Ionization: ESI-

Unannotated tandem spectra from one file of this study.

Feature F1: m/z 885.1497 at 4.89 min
{"mass_to_charge": [202.079, 292.982, 386.955, 388.953, 406.961, 407.964, 408.958, 426.967, 427.970, 428.965], "h": [158, 46, 55, 49, 220, 112, 194, 999, 464, 834]}

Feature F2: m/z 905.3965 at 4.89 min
{"mass_to_charge": [905.397], "h": [999]}

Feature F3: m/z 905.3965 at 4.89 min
{"mass_to_charge": [202.079, 389.197, 449.218, 450.221], "h": [29, 30, 999, 66]}

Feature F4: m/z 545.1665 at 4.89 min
{"mass_to_charge": [60.993, 88.988, 89.024, 202.079], "h": [60, 999, 296, 129]}

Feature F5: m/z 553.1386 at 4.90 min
{"mass_to_charge": [96.960, 202.079], "h": [999, 53]}

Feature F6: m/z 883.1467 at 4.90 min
{"mass_to_charge": [98.128, 426.968, 427.971, 428.963, 883.147], "h": [39, 999, 78, 41, 787]}

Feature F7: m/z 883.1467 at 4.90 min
{"mass_to_charge": [406.962, 426.968, 427.971], "h": [173, 999, 20]}

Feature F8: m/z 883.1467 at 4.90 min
{"mass_to_charge": [202.079, 406.962, 426.968], "h": [68, 177, 999]}

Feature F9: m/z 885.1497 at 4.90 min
{"mass_to_charge": [202.079, 406.961, 407.965, 408.959, 426.968, 427.971, 428.965], "h": [58, 173, 81, 135, 999, 478, 845]}

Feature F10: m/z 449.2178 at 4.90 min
{"mass_to_charge": [449.218], "h": [999]}

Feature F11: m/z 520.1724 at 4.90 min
{"mass_to_charge": [455.171, 491.148, 501.177, 502.180, 503.182, 518.167], "h": [21, 29, 999, 277, 61, 331]}

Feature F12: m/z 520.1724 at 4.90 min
{"mass_to_charge": [61.988, 63.993, 202.079, 520.175], "h": [999, 111, 59, 42]}

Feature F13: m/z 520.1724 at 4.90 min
{"mass_to_charge": [61.988, 62.985, 63.993, 202.079, 520.175], "h": [999, 22, 112, 85, 41]}

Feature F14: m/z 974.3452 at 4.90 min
{"mass_to_charge": [202.079, 518.167], "h": [895, 999]}

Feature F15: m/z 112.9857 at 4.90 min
{"mass_to_charge": [41.999, 44.998, 57.035, 85.030, 112.986], "h": [308, 999, 157, 741, 188]}

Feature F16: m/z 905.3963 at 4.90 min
{"mass_to_charge": [202.079, 329.175, 449.217, 450.220], "h": [45, 48, 999, 68]}

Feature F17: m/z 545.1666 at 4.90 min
{"mass_to_charge": [60.993, 88.988, 89.024, 202.079], "h": [150, 999, 345, 81]}

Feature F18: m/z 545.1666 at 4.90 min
{"mass_to_charge": [60.993, 88.988, 89.024, 202.079], "h": [136, 999, 456, 193]}

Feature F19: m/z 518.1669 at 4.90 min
{"mass_to_charge": [61.988, 202.079], "h": [999, 92]}

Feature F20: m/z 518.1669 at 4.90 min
{"mass_to_charge": [61.988, 202.079], "h": [999, 65]}

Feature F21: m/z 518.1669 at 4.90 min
{"mass_to_charge": [61.988, 202.079], "h": [999, 65]}

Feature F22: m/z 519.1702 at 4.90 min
{"mass_to_charge": [61.988], "h": [999]}

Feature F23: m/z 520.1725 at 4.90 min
{"mass_to_charge": [61.988, 63.993, 202.079], "h": [999, 113, 49]}

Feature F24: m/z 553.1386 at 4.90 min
{"mass_to_charge": [79.957, 96.960, 202.079], "h": [29, 999, 47]}

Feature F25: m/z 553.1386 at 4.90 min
{"mass_to_charge": [96.960, 202.079], "h": [999, 103]}

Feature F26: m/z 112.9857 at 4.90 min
{"mass_to_charge": [112.986], "h": [999]}

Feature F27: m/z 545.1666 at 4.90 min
{"mass_to_charge": [60.993, 88.988, 89.024, 202.079], "h": [60, 999, 170, 65]}

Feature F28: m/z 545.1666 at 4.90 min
{"mass_to_charge": [88.988, 89.024, 202.079, 482.046], "h": [999, 310, 165, 124]}

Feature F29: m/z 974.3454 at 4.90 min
{"mass_to_charge": [491.148, 501.177, 502.180, 503.182, 518.167, 519.170], "h": [41, 999, 281, 53, 316, 89]}

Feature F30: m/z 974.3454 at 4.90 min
{"mass_to_charge": [202.079, 518.167], "h": [499, 999]}

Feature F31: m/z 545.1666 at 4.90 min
{"mass_to_charge": [60.993, 88.988, 89.024, 202.079], "h": [60, 999, 156, 55]}

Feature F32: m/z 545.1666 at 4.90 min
{"mass_to_charge": [88.988, 89.024, 202.079], "h": [999, 295, 133]}

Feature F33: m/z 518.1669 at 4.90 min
{"mass_to_charge": [61.988, 202.079, 518.167], "h": [999, 101, 50]}

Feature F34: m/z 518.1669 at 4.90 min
{"mass_to_charge": [61.988, 202.079, 518.167], "h": [999, 90, 52]}

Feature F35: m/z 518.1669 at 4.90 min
{"mass_to_charge": [61.988, 202.079, 518.167], "h": [999, 88, 52]}

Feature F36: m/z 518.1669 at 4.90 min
{"mass_to_charge": [61.988, 202.079, 411.181], "h": [999, 71, 81]}

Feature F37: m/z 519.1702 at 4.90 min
{"mass_to_charge": [455.171, 491.148, 501.177, 502.180, 503.182, 519.170], "h": [21, 29, 999, 277, 61, 97]}

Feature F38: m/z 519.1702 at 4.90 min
{"mass_to_charge": [61.988, 202.079, 519.172], "h": [999, 35, 31]}

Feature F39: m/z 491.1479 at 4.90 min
{"mass_to_charge": [202.079, 491.148], "h": [192, 999]}

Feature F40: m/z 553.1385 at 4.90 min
{"mass_to_charge": [455.171, 491.148, 501.177, 502.180, 503.182, 518.167, 519.170, 545.167], "h": [21, 29, 999, 277, 61, 331, 97, 24]}

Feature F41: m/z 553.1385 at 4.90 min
{"mass_to_charge": [96.960, 202.079], "h": [999, 69]}

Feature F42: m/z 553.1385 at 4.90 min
{"mass_to_charge": [96.960], "h": [999]}

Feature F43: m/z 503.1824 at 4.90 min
{"mass_to_charge": [202.079, 457.180, 503.186], "h": [292, 999, 344]}

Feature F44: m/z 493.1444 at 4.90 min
{"mass_to_charge": [54.795, 202.079, 493.146], "h": [41, 117, 999]}

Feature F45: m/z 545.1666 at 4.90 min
{"mass_to_charge": [60.993, 88.988, 89.024, 202.079], "h": [155, 999, 235, 104]}

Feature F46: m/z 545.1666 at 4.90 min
{"mass_to_charge": [88.988, 89.024, 202.079], "h": [999, 457, 211]}

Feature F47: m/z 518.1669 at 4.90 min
{"mass_to_charge": [61.988, 202.079], "h": [999, 85]}

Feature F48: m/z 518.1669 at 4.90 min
{"mass_to_charge": [61.988, 202.079, 411.181], "h": [999, 123, 117]}

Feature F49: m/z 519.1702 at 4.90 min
{"mass_to_charge": [61.989, 202.079], "h": [999, 47]}

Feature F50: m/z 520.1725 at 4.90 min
{"mass_to_charge": [61.988, 63.993, 202.079], "h": [999, 110, 80]}

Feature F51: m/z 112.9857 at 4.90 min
{"mass_to_charge": [41.999, 44.998, 57.035, 85.030], "h": [668, 999, 202, 597]}

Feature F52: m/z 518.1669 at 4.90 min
{"mass_to_charge": [61.988, 202.079, 518.167], "h": [999, 108, 32]}

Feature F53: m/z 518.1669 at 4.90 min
{"mass_to_charge": [61.988, 202.079, 518.168], "h": [999, 98, 49]}

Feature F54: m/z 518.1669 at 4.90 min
{"mass_to_charge": [61.988, 202.079, 518.167], "h": [999, 67, 45]}

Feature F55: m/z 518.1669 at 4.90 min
{"mass_to_charge": [61.988, 202.079, 411.181], "h": [999, 81, 120]}

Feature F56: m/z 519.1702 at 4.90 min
{"mass_to_charge": [61.988, 519.172], "h": [999, 41]}

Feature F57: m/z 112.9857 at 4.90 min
{"mass_to_charge": [41.999, 44.998, 85.030, 112.986], "h": [403, 999, 410, 229]}

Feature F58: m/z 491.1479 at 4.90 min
{"mass_to_charge": [202.079, 491.148], "h": [948, 999]}

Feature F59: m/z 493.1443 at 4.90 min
{"mass_to_charge": [455.171, 456.174, 491.148, 493.144], "h": [450, 161, 999, 273]}

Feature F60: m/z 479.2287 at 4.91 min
{"mass_to_charge": [479.229], "h": [999]}

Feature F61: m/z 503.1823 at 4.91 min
{"mass_to_charge": [455.171, 491.148, 501.177, 503.182], "h": [23, 21, 999, 60]}

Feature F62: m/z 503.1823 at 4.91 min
{"mass_to_charge": [117.019, 202.079, 313.180, 369.200, 413.190, 456.176, 457.181, 503.182], "h": [160, 295, 121, 65, 96, 78, 999, 456]}

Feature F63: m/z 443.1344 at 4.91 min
{"mass_to_charge": [443.134], "h": [999]}

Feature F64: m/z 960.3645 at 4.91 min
{"mass_to_charge": [957.356, 958.359, 960.365], "h": [999, 584, 51]}

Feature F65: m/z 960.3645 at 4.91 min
{"mass_to_charge": [202.079, 203.083, 367.191, 368.195, 369.198, 455.171, 456.175, 457.177, 458.180, 501.177, 502.180, 503.183, 504.185, 914.359], "h": [265, 44, 55, 71, 47, 361, 505, 431, 186, 495, 999, 969, 442, 69]}

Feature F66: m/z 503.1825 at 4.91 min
{"mass_to_charge": [457.180], "h": [999]}

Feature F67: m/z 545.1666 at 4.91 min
{"mass_to_charge": [60.993, 88.988, 89.024, 202.079], "h": [56, 999, 213, 63]}

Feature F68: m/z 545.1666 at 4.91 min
{"mass_to_charge": [88.988, 89.024, 202.079, 482.046], "h": [999, 270, 173, 137]}

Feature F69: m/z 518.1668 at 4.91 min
{"mass_to_charge": [61.988, 202.079, 518.166], "h": [999, 128, 51]}

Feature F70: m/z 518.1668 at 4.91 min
{"mass_to_charge": [61.988, 202.079, 518.166], "h": [999, 83, 55]}

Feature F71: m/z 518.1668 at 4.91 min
{"mass_to_charge": [61.988, 202.079, 518.166], "h": [999, 61, 46]}

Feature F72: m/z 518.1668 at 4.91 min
{"mass_to_charge": [61.988, 202.079, 411.181], "h": [999, 57, 115]}

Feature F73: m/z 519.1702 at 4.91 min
{"mass_to_charge": [61.988, 202.079, 519.172], "h": [999, 49, 31]}

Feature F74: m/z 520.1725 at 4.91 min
{"mass_to_charge": [61.988, 63.993, 202.079, 520.174], "h": [999, 116, 57, 43]}

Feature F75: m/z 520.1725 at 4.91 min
{"mass_to_charge": [61.988, 63.993, 202.079, 520.176], "h": [999, 107, 44, 47]}

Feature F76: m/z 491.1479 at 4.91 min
{"mass_to_charge": [202.079, 491.148], "h": [178, 999]}

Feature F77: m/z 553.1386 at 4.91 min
{"mass_to_charge": [96.960, 202.079], "h": [999, 56]}

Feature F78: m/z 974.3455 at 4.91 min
{"mass_to_charge": [202.079, 518.167], "h": [469, 999]}

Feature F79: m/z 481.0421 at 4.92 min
{"mass_to_charge": [481.042], "h": [999]}

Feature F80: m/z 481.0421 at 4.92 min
{"mass_to_charge": [108.022, 481.043], "h": [210, 999]}

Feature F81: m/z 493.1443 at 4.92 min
{"mass_to_charge": [54.795, 202.079, 493.146], "h": [41, 95, 999]}

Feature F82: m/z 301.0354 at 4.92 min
{"mass_to_charge": [202.079, 301.036], "h": [40, 999]}

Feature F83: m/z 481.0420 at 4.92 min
{"mass_to_charge": [324.047, 481.042], "h": [130, 999]}

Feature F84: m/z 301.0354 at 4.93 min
{"mass_to_charge": [301.035], "h": [999]}

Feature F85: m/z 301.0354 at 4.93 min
{"mass_to_charge": [202.079, 301.036], "h": [35, 999]}

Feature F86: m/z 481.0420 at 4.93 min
{"mass_to_charge": [324.046, 481.042], "h": [156, 999]}

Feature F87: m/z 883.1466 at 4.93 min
{"mass_to_charge": [406.961, 426.968, 427.971], "h": [166, 999, 20]}

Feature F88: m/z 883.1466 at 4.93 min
{"mass_to_charge": [395.186, 406.961, 426.968, 441.192], "h": [155, 163, 999, 383]}

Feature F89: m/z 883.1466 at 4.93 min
{"mass_to_charge": [202.079, 292.983, 386.955, 406.961, 426.968], "h": [25, 24, 58, 218, 999]}

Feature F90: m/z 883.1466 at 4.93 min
{"mass_to_charge": [406.962, 426.968, 427.971], "h": [181, 999, 21]}

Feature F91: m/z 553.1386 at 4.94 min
{"mass_to_charge": [96.960, 202.079], "h": [999, 100]}
